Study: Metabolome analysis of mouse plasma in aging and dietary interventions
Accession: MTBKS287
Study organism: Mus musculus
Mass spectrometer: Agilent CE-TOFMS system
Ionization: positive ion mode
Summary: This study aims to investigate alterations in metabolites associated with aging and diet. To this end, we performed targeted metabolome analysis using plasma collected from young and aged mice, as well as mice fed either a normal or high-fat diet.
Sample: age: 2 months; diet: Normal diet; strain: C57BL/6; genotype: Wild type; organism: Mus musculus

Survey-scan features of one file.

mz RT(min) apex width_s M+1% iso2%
311.260 4.71 4.3e3 6 - -
66.277 4.74 7.5e3 5 - -
66.813 4.76 3.9e3 6 - -
297.245 4.76 2.7e3 17 - -
116.996 4.77 5.5e3 28 - -
66.526 4.78 5.4e3 5 - -
165.013 4.78 2.9e3 16 - -
67.238 4.78 2.8e3 7 - -
83.149 4.80 2.6e3 5 - -
68.080 4.81 2.7e3 5 - -
162.995 4.85 3.6e3 4 - -
66.390 4.86 6.1e3 5 - -
97.211 4.87 2.7e3 5 - -
107.072 4.89 3.8e3 65 - -
297.238 4.89 2.9e3 10 - -
65.823 4.90 1.3e4 6 - -
66.230 4.91 8.2e3 5 - -
66.973 4.91 3.3e3 4 - -
68.021 4.92 3.9e3 6 - -
93.049 4.95 3.7e3 8 - -
64.018 4.95 3.2e3 4 - -
66.582 4.96 4.8e3 5 - -
66.761 4.96 4.1e3 5 - -
164.984 4.96 3.1e3 16 - -
182.032 4.97 3.3e3 51 - -
93.053 4.99 3.3e3 7 - -
67.162 5.00 4.1e3 5 - -
68.018 5.02 3.9e3 11 - -
64.021 5.05 3.1e3 6 - -
66.028 5.09 8.8e3 6 - -
425.212 5.09 5.9e3 4 - -
66.917 5.09 3.5e3 6 - -
413.323 5.10 4.2e3 86 - -
385.298 5.11 2.6e3 29 - -
153.031 5.14 6.5e3 14 - -
93.050 5.14 4.0e3 3 - -
162.990 5.14 3.6e3 9 - -
165.014 5.14 2.6e3 5 - -
162.995 5.18 3.5e3 9 - -
67.021 5.18 3.3e3 5 - -
135.024 5.18 2.9e3 6 - -
64.980 5.18 2.6e3 7 - -
107.072 5.20 3.9e3 69 - -
297.245 5.20 2.7e3 23 - -
93.052 5.21 3.8e3 13 - -
425.219 5.24 6.9e3 19 26 -
162.991 5.24 3.7e3 5 - -
66.855 5.27 3.5e3 5 - -
87.081 5.27 2.6e3 39 - -
55.037 5.30 1.2e4 26 - -
97.171 5.30 6.9e3 95 - -
97.212 5.30 4.4e3 5 - -
67.025 5.30 3.4e3 7 - -
68.076 5.30 2.8e3 5 - -
68.020 5.35 4.3e3 5 - -
182.038 5.37 2.7e3 6 - -
165.004 5.44 3.1e3 6 - -
153.035 5.46 6.8e3 8 - -
162.995 5.47 3.7e3 23 - -
64.984 5.47 2.8e3 5 - -
65.986 5.48 9.0e3 4 - -
66.028 5.50 9.0e3 6 - -
66.375 5.55 6.4e3 7 - -
182.038 5.55 2.9e3 7 - -
66.295 5.56 7.1e3 3 - -
135.027 5.56 3.1e3 169 - -
67.342 5.56 2.6e3 7 - -
97.202 5.56 2.6e3 3 - -
68.019 5.57 3.9e3 15 - -
116.996 5.58 4.9e3 4 - -
297.245 5.59 2.7e3 43 - -
66.615 5.60 4.7e3 12 - -
64.979 5.60 2.9e3 4 - -
425.213 5.61 6.4e3 9 - -
83.149 5.61 2.7e3 23 - -
66.277 5.62 7.4e3 6 - -
66.818 5.64 3.6e3 5 - -
66.253 5.66 7.9e3 19 - -
116.997 5.66 4.7e3 5 - -
164.984 5.67 2.9e3 12 - -
385.291 5.67 2.7e3 38 - -
425.219 5.68 7.2e3 19 - -
66.526 5.69 5.1e3 6 - -
66.230 5.70 8.6e3 7 - -
68.017 5.72 4.1e3 11 - -
93.050 5.72 3.8e3 28 - -
67.011 5.72 3.3e3 7 - -
65.916 5.75 1.0e4 4 - -
66.024 5.78 9.0e3 22 - -
162.990 5.79 3.7e3 3 - -
267.228 5.81 2.6e3 23 - -
55.037 5.87 1.1e4 9 - -
65.996 5.87 9.0e3 8 - -
66.484 5.87 5.4e3 6 - -
68.022 5.87 4.2e3 19 - -
107.069 5.87 3.6e3 4 - -
116.996 5.88 4.3e3 7 - -
162.991 5.88 3.9e3 6 - -
64.979 5.88 2.7e3 6 - -
487.358 5.90 3.1e3 75 - -
164.984 5.92 3.1e3 5 - -
165.014 5.92 2.6e3 5 - -
66.028 5.96 9.0e3 14 - -
67.021 5.96 3.3e3 14 - -
66.601 5.97 4.8e3 5 - -
66.625 5.98 4.7e3 6 - -
68.018 5.98 4.4e3 9 - -
66.931 5.98 3.4e3 6 - -
68.071 5.99 2.6e3 13 - -
197.229 5.99 2.5e3 35 - -
153.031 6.01 7.2e3 43 - -
425.212 6.01 6.7e3 5 - -
162.995 6.04 3.7e3 15 - -
125.039 6.04 3.2e3 85 - -
97.171 6.05 4.1e3 124 - -
311.254 6.06 4.7e3 13 - -
93.051 6.06 4.0e3 25 - -
65.996 6.07 8.9e3 5 - -
66.253 6.07 8.0e3 11 - -
116.986 6.07 4.9e3 6 - -
425.220 6.09 7.0e3 6 - -
66.446 6.11 5.8e3 7 - -
66.277 6.12 7.4e3 7 - -
66.531 6.12 5.0e3 6 - -
162.990 6.14 3.9e3 9 - -
66.474 6.16 5.6e3 5 - -
68.020 6.16 4.5e3 3 - -
66.898 6.16 3.6e3 9 - -
66.024 6.17 9.0e3 5 - -
66.230 6.17 8.4e3 8 - -
66.771 6.20 4.0e3 6 - -
65.846 6.21 1.2e4 5 - -
68.022 6.21 3.9e3 5 - -
290.852 6.25 1.3e4 3 - -
56.974 6.25 1.1e4 5 - -
441.189 6.25 1.0e4 8 28 -
327.229 6.25 9.2e3 7 19 -
79.990 6.25 6.6e3 5 - -
459.312 6.25 4.5e3 7 - -
357.239 6.25 4.1e3 5 - -
429.305 6.25 4.0e3 9 33 -
313.217 6.25 3.9e3 7 - -
503.338 6.25 3.3e3 8 - -
401.270 6.25 2.9e3 3 - -
106.949 6.26 1.2e4 5 - -
659.992 6.26 1.2e4 6 18 -
70.991 6.26 8.1e3 7 - -
415.283 6.26 6.6e3 7 24 15
190.912 6.26 5.2e3 4 - -
385.277 6.26 5.0e3 7 - -
283.205 6.26 4.4e3 7 - -
326.209 6.26 4.3e3 7 - -
274.876 6.26 3.8e3 3 - -
269.191 6.26 3.4e3 6 25 -
547.360 6.26 3.0e3 7 - -
124.923 6.27 7.3e3 5 - -
341.246 6.27 5.8e3 6 - -
138.032 6.27 3.9e3 7 - -
132.992 6.27 3.4e3 7 - -
208.886 6.27 3.2e3 4 - -
68.017 6.29 3.3e3 5 - -
175.055 6.30 5.2e3 7 - -
66.955 6.31 3.3e3 8 - -
153.035 6.32 4.9e3 5 - -
66.997 6.37 3.3e3 13 - -
67.289 6.37 2.7e3 5 - -
66.436 6.38 5.8e3 7 - -
87.079 6.38 2.7e3 17 - -
55.037 6.41 1.1e4 47 - -
66.973 6.42 3.3e3 5 - -
385.290 6.44 2.7e3 6 - -
66.230 6.45 8.2e3 8 - -
66.549 6.46 4.9e3 6 - -
64.018 6.46 3.3e3 99 - -
68.019 6.48 4.0e3 15 - -
64.984 6.48 2.9e3 5 - -
66.310 6.51 7.0e3 5 - -
659.993 6.56 3.0e3 9 - -
85.026 6.57 4.7e3 23 - -
162.990 6.57 4.2e3 19 - -
133.035 6.58 1.3e4 99 - -
311.254 6.58 4.7e3 23 - -
107.072 6.58 3.5e3 18 - -
68.022 6.59 4.3e3 17 - -
173.062 6.60 4.1e3 5 - -
66.024 6.61 8.7e3 6 - -
66.512 6.62 5.1e3 3 - -
116.996 6.62 4.9e3 15 - -
385.291 6.62 2.8e3 9 - -
75.081 6.64 6.2e3 216 - -
83.149 6.64 2.6e3 11 - -
68.075 6.65 2.6e3 10 - -
67.313 6.66 2.7e3 7 - -
288.254 6.67 6.7e3 94 26 -
125.039 6.67 2.8e3 45 - -
93.053 6.70 3.9e3 18 - -
87.399 6.70 2.7e3 5 - -
67.361 6.70 2.6e3 6 - -
70.066 6.71 9.9e3 5 - -
66.361 6.71 6.4e3 7 - -
